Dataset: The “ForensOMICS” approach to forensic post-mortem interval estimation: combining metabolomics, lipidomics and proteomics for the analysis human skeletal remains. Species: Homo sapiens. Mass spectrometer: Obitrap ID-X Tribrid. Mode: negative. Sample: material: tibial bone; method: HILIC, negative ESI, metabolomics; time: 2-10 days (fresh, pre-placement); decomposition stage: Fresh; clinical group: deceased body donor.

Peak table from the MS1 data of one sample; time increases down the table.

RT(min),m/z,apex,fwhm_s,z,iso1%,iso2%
10.45,980.674,1.0e5,3,-,-,-
10.45,760.612,1.0e5,3,1,47,-
10.45,972.659,8.4e4,6,-,-,-
10.45,823.539,7.6e4,18,-,-,-
10.45,986.770,7.3e4,24,-,-,-
10.45,895.578,7.3e4,9,1,61,-
10.45,668.609,6.6e4,4,1,44,-
10.45,1061.827,6.4e4,15,1,49,-
10.45,752.590,6.3e4,5,-,-,-
10.45,778.592,6.2e4,5,1,25,-
10.45,730.551,5.2e4,5,1,46,-
10.45,1041.828,5.2e4,15,-,-,-
10.45,777.589,4.8e4,23,-,-,-
10.45,724.644,4.7e4,4,1,48,-
10.45,1119.882,4.6e4,3,-,-,-
10.45,1077.837,4.6e4,7,1,88,-
10.45,1192.923,4.0e4,4,-,-,-
10.46,833.651,1.8e5,24,1,59,20
10.46,824.590,1.5e5,5,1,51,-
10.46,1044.699,7.2e4,9,-,-,-
10.46,942.808,7.2e4,3,1,67,-
10.46,830.607,6.8e4,5,1,55,-
10.46,689.490,5.7e4,6,-,-,-
10.46,753.596,5.2e4,3,-,-,-
10.46,707.610,4.2e4,5,1,53,-
10.46,728.554,3.9e4,5,-,-,-
10.47,689.481,1.0e5,3,1,40,-
10.47,699.835,9.3e4,4,-,-,-
10.47,891.725,3.8e4,11,-,-,-
10.48,918.744,9.2e4,11,-,-,-
10.48,996.811,4.7e4,11,1,43,-
10.49,1047.839,4.8e4,15,-,-,-
10.49,824.542,4.9e4,25,-,-,-
10.50,911.711,4.0e4,4,1,48,-
10.51,677.549,1.1e5,5,1,51,-
10.52,692.653,3.8e4,5,1,61,-
10.53,917.741,1.4e5,11,-,-,-
10.53,922.743,6.5e4,6,-,-,-
10.54,943.756,1.4e5,12,-,-,-
10.57,947.750,1.7e5,12,1,58,-
10.60,766.690,1.3e5,5,1,37,13
10.61,944.759,1.1e5,13,-,-,-
10.62,698.619,1.2e5,5,1,46,-
10.65,838.614,1.3e5,54,-,-,-
10.65,686.619,8.9e4,5,1,49,31
10.65,740.674,1.8e5,5,1,51,15
10.67,770.684,7.6e4,5,1,51,-
10.67,666.638,4.3e4,5,1,59,-
10.67,717.565,4.2e4,8,-,-,-
10.68,899.707,9.5e4,10,1,62,38
10.68,692.653,4.6e4,5,1,44,-
10.69,978.758,1.1e5,16,-,-,-
10.69,738.659,6.8e4,5,1,67,-
10.70,797.506,9.9e4,66,1,69,37
10.71,699.623,7.0e4,4,1,68,33
10.76,356.922,4.3e4,115,-,-,-
10.83,831.560,1.6e5,103,-,-,-
10.83,833.562,4.1e4,53,-,-,-
10.84,489.284,5.6e4,36,-,-,-
10.84,839.615,4.7e4,33,-,-,-
10.84,849.629,3.8e4,5,-,-,-
10.85,780.705,3.9e4,5,1,49,-
10.86,832.563,1.1e5,76,-,-,-
10.86,424.909,5.3e4,134,-,-,-
10.87,911.729,1.0e5,11,1,50,18
10.87,949.766,5.4e4,13,1,65,-
10.87,919.754,4.2e4,16,-,-,-
10.87,946.775,3.9e4,10,-,-,-
10.87,818.721,3.9e4,6,1,60,-
10.89,710.664,6.4e4,5,1,50,-
10.90,754.690,8.8e4,6,1,62,20
10.90,945.771,6.5e4,15,-,-,-
10.91,784.700,1.1e5,5,1,47,16
10.91,774.671,4.1e4,5,1,52,44
10.93,680.653,2.0e5,5,1,51,13
10.97,712.635,1.3e5,5,1,44,40
11.10,794.721,8.1e4,6,1,69,24
11.11,820.736,7.6e4,6,1,64,-
11.11,492.896,4.4e4,66,-,-,-
11.11,784.692,4.0e4,5,1,58,40
11.12,753.544,2.2e5,51,1,63,53
11.12,877.552,6.0e4,26,-,-,-
11.12,927.737,4.7e4,12,1,70,-
11.13,953.753,1.6e5,11,1,65,43
11.14,938.767,6.5e4,13,-,-,-
11.14,990.798,6.0e4,21,-,-,-
11.14,714.651,4.8e4,6,1,54,36
11.14,980.769,4.5e4,14,-,-,-
11.15,768.705,1.8e5,6,1,60,15
11.15,724.679,1.6e5,5,1,51,12
11.16,758.676,6.7e4,5,1,61,41
11.16,798.716,5.6e4,4,1,69,-
11.16,846.751,5.5e4,8,1,53,-
11.17,766.690,4.2e4,6,1,59,-
11.18,989.792,9.3e4,43,-,-,-
11.19,482.331,6.6e4,21,-,-,-
11.19,827.583,6.3e4,14,-,-,-
11.20,718.852,4.8e4,22,-,-,-
11.20,736.680,4.6e4,3,1,50,-
11.24,799.591,4.9e4,19,-,-,-
11.25,903.598,3.9e4,14,-,-,-
11.26,566.832,5.9e4,56,-,-,-
11.27,504.862,1.1e5,65,-,-,-
11.27,870.630,7.6e4,18,-,-,-
11.28,439.281,6.9e4,21,-,-,-
11.29,481.328,1.8e5,22,-,-,-
11.29,875.610,8.3e4,20,-,-,-
11.29,483.326,7.7e4,19,-,-,-
11.29,560.346,6.6e4,31,-,-,-
11.29,944.620,3.9e4,18,-,-,-
11.30,945.644,6.8e4,10,1,63,-
11.30,845.633,4.7e4,18,-,-,-
11.31,820.736,7.6e4,5,1,50,22
11.31,920.598,6.7e4,20,-,-,-
11.31,855.557,4.4e4,20,1,79,-
11.32,867.630,1.9e5,20,1,71,74
11.32,712.835,6.4e4,26,-,-,-
11.32,508.347,6.3e4,24,-,-,-
11.32,978.760,4.8e4,17,-,-,-
11.32,702.806,4.1e4,23,-,-,-
11.33,909.677,9.6e4,17,1,76,73
11.33,825.583,8.6e4,21,1,73,-
11.33,844.630,7.0e4,20,-,-,-
11.33,648.368,6.5e4,27,-,-,-
11.33,606.321,4.2e4,22,-,-,-
11.34,846.751,9.2e4,5,1,73,16
11.34,919.596,8.9e4,17,-,-,-
11.34,894.649,4.4e4,18,1,73,41
11.35,822.610,1.0e5,18,1,73,-
11.35,394.261,7.7e4,29,-,-,-
11.35,411.268,5.4e4,23,1,25,-
11.35,430.926,4.2e4,65,-,-,-
11.35,780.822,3.7e4,24,-,-,-
11.37,370.242,5.1e4,23,-,-,-
11.37,684.337,4.2e4,65,-,-,-
11.38,782.721,8.9e4,5,1,51,-
11.38,738.695,5.8e4,5,1,66,-
11.38,708.823,5.5e4,22,-,-,-
11.38,570.843,4.3e4,64,-,-,-
11.38,812.731,5.3e4,5,1,65,-
11.39,374.905,9.4e4,66,-,-,-
11.44,750.695,6.3e4,5,1,50,-
11.45,370.885,5.2e4,60,-,-,-
11.55,822.752,9.9e4,5,1,51,-
11.57,848.767,2.2e5,5,1,46,15
11.58,560.883,3.9e4,57,-,-,-
11.62,508.874,1.6e5,71,-,-,-
11.62,752.711,1.5e5,5,1,50,15
11.62,576.861,1.3e5,65,-,-,-
11.63,796.736,1.4e5,5,1,48,24
11.63,436.875,1.2e5,59,-,-,-
11.63,822.610,6.9e4,20,-,-,-
11.63,786.707,6.7e4,4,1,45,42
11.63,742.682,4.4e4,4,1,50,29
11.64,998.685,4.2e4,16,-,-,-
11.67,638.830,4.5e4,58,-,-,-
11.68,498.845,5.4e4,60,-,-,-
11.68,799.591,5.3e4,15,-,-,-
11.68,640.836,7.6e4,20,-,-,-
11.68,708.823,5.2e4,21,-,-,-
11.68,430.858,4.7e4,66,-,-,-
11.69,520.908,9.7e4,65,-,-,-
11.69,442.892,8.9e4,60,-,-,-
11.69,823.616,6.4e4,20,-,-,-
11.70,753.544,9.3e4,20,-,-,-
11.70,920.598,4.7e4,15,1,59,-
11.70,506.859,4.5e4,58,-,-,-
11.71,588.895,6.3e4,59,-,-,-
11.72,870.630,8.6e4,16,1,44,-
11.72,945.644,6.9e4,17,-,-,-
11.72,718.852,5.0e4,22,-,-,-
11.72,562.820,4.2e4,24,-,-,-
11.73,903.598,3.8e4,16,-,-,-
11.74,369.239,2.1e5,23,-,-,-
11.74,644.848,1.0e5,24,-,-,-
11.74,910.679,8.4e4,16,-,-,-
11.74,483.326,7.8e4,17,1,36,-
11.74,508.347,7.4e4,19,-,-,-
11.74,510.879,7.1e4,24,-,-,-
11.74,482.331,7.0e4,17,-,-,-
11.74,919.596,5.4e4,15,-,-,-
11.74,912.678,4.4e4,15,-,-,-
11.74,447.907,3.9e4,10,-,-,-
11.75,797.591,2.0e5,19,-,-,-
11.75,439.281,8.2e4,17,1,35,37
11.75,977.757,6.9e4,16,1,82,-
11.75,517.297,6.2e4,62,-,-,-
11.75,844.630,5.1e4,18,-,-,-
11.75,855.557,3.9e4,18,-,-,-
11.76,494.833,3.9e4,25,-,-,-
11.77,868.632,1.6e5,19,-,-,-
11.77,827.583,7.5e4,15,1,55,-
11.78,572.849,9.2e4,23,-,-,-
11.78,712.835,6.4e4,22,-,-,-
11.78,634.819,5.4e4,23,-,-,-
11.79,578.866,5.6e4,23,-,-,-
11.79,979.758,5.2e4,11,1,53,-
11.79,848.767,4.1e4,6,1,63,-
11.80,481.328,2.1e5,19,-,-,-
11.80,825.583,1.0e5,17,1,72,-
